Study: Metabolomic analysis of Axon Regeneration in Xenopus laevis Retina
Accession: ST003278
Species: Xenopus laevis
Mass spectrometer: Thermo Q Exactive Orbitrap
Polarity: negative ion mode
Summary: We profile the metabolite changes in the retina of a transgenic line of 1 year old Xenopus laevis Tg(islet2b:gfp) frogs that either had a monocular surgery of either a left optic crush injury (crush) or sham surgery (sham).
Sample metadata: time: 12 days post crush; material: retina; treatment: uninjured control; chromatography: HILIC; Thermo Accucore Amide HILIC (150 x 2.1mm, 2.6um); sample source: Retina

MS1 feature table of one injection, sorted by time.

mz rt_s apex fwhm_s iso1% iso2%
105.0182 186 4.5e4 5 - -
102.9557 186 2.5e4 9 - -
130.9556 186 1.0e4 14 - -
104.9527 186 9.0e3 9 - -
98.9056 186 4.4e3 14 - -
136.8609 188 5.9e4 12 - -
174.0939 188 5.9e4 10 - -
180.8990 188 5.8e4 4 - -
381.1603 188 5.7e4 26 21 26
180.9724 188 5.7e4 9 - -
178.8149 188 5.1e4 4 - -
144.9908 188 4.9e4 7 - -
157.8716 188 4.6e4 12 - -
135.9700 188 4.6e4 9 - -
260.1406 188 4.4e4 15 - -
248.9606 188 4.2e4 4 - -
138.8592 188 4.0e4 4 - -
328.1281 188 3.9e4 12 17 -
158.8459 188 3.9e4 6 - -
129.9748 188 3.8e4 4 - -
209.8334 188 3.8e4 8 - -
170.8701 188 3.7e4 5 - -
345.1835 188 3.7e4 10 19 -
178.9766 188 3.7e4 12 - -
176.8166 188 3.6e4 7 - -
146.9377 188 3.6e4 4 - -
231.9315 188 3.2e4 12 - -
228.9938 188 3.2e4 12 - -
157.8703 188 3.1e4 4 - -
221.8002 188 3.1e4 9 - -
172.8672 188 2.8e4 4 - -
300.0969 188 2.5e4 14 - -
224.8266 188 2.4e4 17 - -
126.9348 188 2.3e4 38 - -
316.9482 188 2.3e4 4 - -
222.8295 188 2.3e4 18 - -
277.1307 188 2.1e4 6 - -
158.9777 188 2.0e4 12 - -
179.9022 188 2.0e4 4 - -
352.0729 188 1.9e4 7 - -
159.8686 188 1.8e4 8 - -
219.0904 188 1.8e4 12 - -
191.8545 188 1.7e4 4 - -
146.9651 188 1.6e4 4 - -
182.8961 188 1.6e4 5 - -
166.8324 188 1.5e4 6 - -
321.1028 188 1.4e4 23 - -
270.0653 188 1.4e4 22 - -
114.9886 188 1.4e4 83 - -
178.8796 188 1.3e4 6 - -
221.8521 188 1.3e4 6 - -
126.8800 188 1.2e4 6 - -
318.0873 188 1.2e4 22 - -
204.9436 188 1.2e4 5 - -
219.8551 188 1.2e4 5 - -
264.1355 188 1.1e4 13 - -
163.8386 188 1.1e4 9 - -
197.8016 188 1.1e4 23 - -
196.9465 188 1.1e4 10 - -
157.9667 188 1.1e4 12 - -
145.9408 188 1.1e4 5 - -
119.9460 188 1.1e4 5 - -
236.0806 188 1.0e4 7 - -
199.8000 188 1.0e4 13 - -
258.9161 188 9.9e3 6 - -
167.9311 188 9.0e3 6 - -
169.8734 188 8.9e3 8 - -
146.9074 188 8.8e3 8 - -
185.8651 188 8.7e3 7 - -
124.9540 188 8.5e3 4 - -
264.9347 188 8.0e3 5 - -
305.9634 188 7.9e3 20 - -
433.2359 188 7.9e3 12 - -
177.8441 188 7.9e3 6 - -
226.8237 188 7.8e3 25 - -
197.8893 188 7.7e3 10 - -
181.8993 188 7.7e3 7 - -
256.8220 188 7.5e3 10 - -
253.8270 188 7.3e3 6 - -
179.8396 188 7.3e3 19 - -
182.0219 188 7.3e3 6 - -
157.8622 188 7.2e3 5 - -
233.1123 188 7.1e3 15 - -
170.9435 188 7.1e3 13 - -
265.8512 188 7.1e3 8 - -
226.9963 188 7.0e3 7 - -
171.8703 188 6.9e3 7 - -
273.8274 188 6.8e3 7 - -
275.8242 188 6.5e3 26 - -
238.0930 188 6.5e3 5 - -
257.0467 188 6.1e3 5 - -
258.8190 188 5.8e3 14 - -
408.1792 188 5.7e3 14 - -
384.9357 188 5.7e3 18 - -
164.1015 188 5.6e3 13 - -
138.9059 188 5.2e3 5 - -
217.8652 188 5.2e3 23 - -
165.8357 188 5.2e3 13 - -
182.8099 188 5.2e3 6 - -
163.8463 188 5.0e3 6 - -
211.8305 188 4.7e3 15 - -
382.0998 188 4.5e3 8 - -
302.0284 188 4.5e3 9 - -
226.9781 188 4.4e3 21 - -
219.8451 188 4.2e3 9 - -
789.4744 188 3.6e3 6 - -
93.0067 191 7.1e4 14 - -
139.0009 191 2.8e4 4 - -
194.9880 191 2.5e4 5 - -
197.8131 191 1.2e4 8 - -
118.9297 191 4.6e3 25 - -
215.8681 193 6.6e3 19 - -
218.0874 193 6.3e3 16 - -
190.9278 194 7.6e4 5 4 -
186.0013 194 4.1e4 4 - -
156.0558 194 2.2e4 4 - -
135.9699 194 1.8e4 5 - -
234.9874 194 1.6e4 7 - -
197.0311 194 1.3e4 7 - -
249.9419 194 1.2e4 13 - -
789.4252 194 6.8e3 17 - -
87.7131 194 5.7e3 5 - -
172.0968 194 5.6e3 6 - -
150.0022 194 5.0e3 6 - -
144.9908 195 3.6e4 6 - -
189.8574 195 2.8e4 3 - -
89.0231 195 7.8e3 19 - -
119.9927 195 4.4e3 8 - -
105.0181 196 3.3e4 5 - -
98.9056 196 3.6e3 7 - -
190.9279 201 6.9e4 5 - -
128.9585 201 4.1e4 5 - -
248.9605 201 3.9e4 4 - -
231.9315 201 2.3e4 5 - -
137.0081 201 1.8e4 4 - -
316.9481 201 1.8e4 4 - -
197.0311 201 1.5e4 4 - -
179.9021 201 1.0e4 4 - -
146.9650 201 8.9e3 4 - -
236.9845 201 5.8e3 13 - -
261.1439 201 5.0e3 18 - -
180.9724 202 6.0e4 4 - -
156.0558 202 2.8e4 7 - -
129.9748 202 2.5e4 3 - -
234.9874 202 2.5e4 5 - -
170.8701 202 1.7e4 5 - -
146.9377 202 1.7e4 5 - -
214.0214 202 1.6e4 5 - -
91.0046 202 1.5e4 9 - -
102.9556 202 1.2e4 5 - -
187.0023 202 1.0e4 6 - -
91.0108 202 9.1e3 4 - -
325.1846 202 9.0e3 5 - -
192.9283 202 8.5e3 4 - -
321.1029 202 8.1e3 4 - -
850.5610 202 7.3e3 5 - -
195.0504 202 7.3e3 15 - -
185.0217 202 7.1e3 4 - -
226.9963 202 6.4e3 3 - -
172.0788 202 6.2e3 5 - -
267.9530 202 6.0e3 13 - -
804.5770 202 4.7e3 15 - -
265.0192 202 4.2e3 13 - -
152.0223 202 4.1e3 7 - -
144.9908 203 4.8e4 9 - -
68.9944 203 4.5e4 10 - -
172.0903 203 3.3e4 13 22 29
172.0933 203 1.0e4 27 - -
190.9278 206 7.8e4 5 - -
180.9724 206 6.7e4 7 - -
107.9926 206 5.2e4 7 - -
105.0181 206 4.9e4 12 - -
248.9605 206 4.1e4 7 - -
129.9747 206 3.5e4 7 - -
118.0134 206 2.7e4 12 - -
316.9480 206 2.2e4 7 - -
209.8333 206 1.9e4 9 - -
102.9556 206 1.2e4 10 - -
221.8521 206 1.2e4 10 - -
384.9358 206 1.1e4 16 - -
311.1689 206 8.3e3 8 - -
170.9434 206 7.1e3 16 - -
121.0032 206 5.4e3 18 - -
789.4297 206 5.2e3 6 - -
167.9311 206 5.1e3 20 - -
174.9552 206 4.9e3 14 - -
192.0508 206 4.7e3 13 - -
152.9246 206 3.9e3 14 - -
87.7151 207 5.0e3 5 - -
87.7158 207 4.7e3 16 - -
186.0014 208 5.8e4 9 - -
144.9908 208 4.2e4 21 - -
246.1247 208 4.0e4 13 16 -
187.1064 208 3.1e4 10 - -
194.9881 208 3.0e4 22 - -
172.8671 208 1.8e4 8 - -
128.9319 208 1.6e4 28 - -
164.0040 208 1.5e4 21 - -
197.8126 208 1.4e4 6 - -
105.9592 208 1.2e4 21 - -
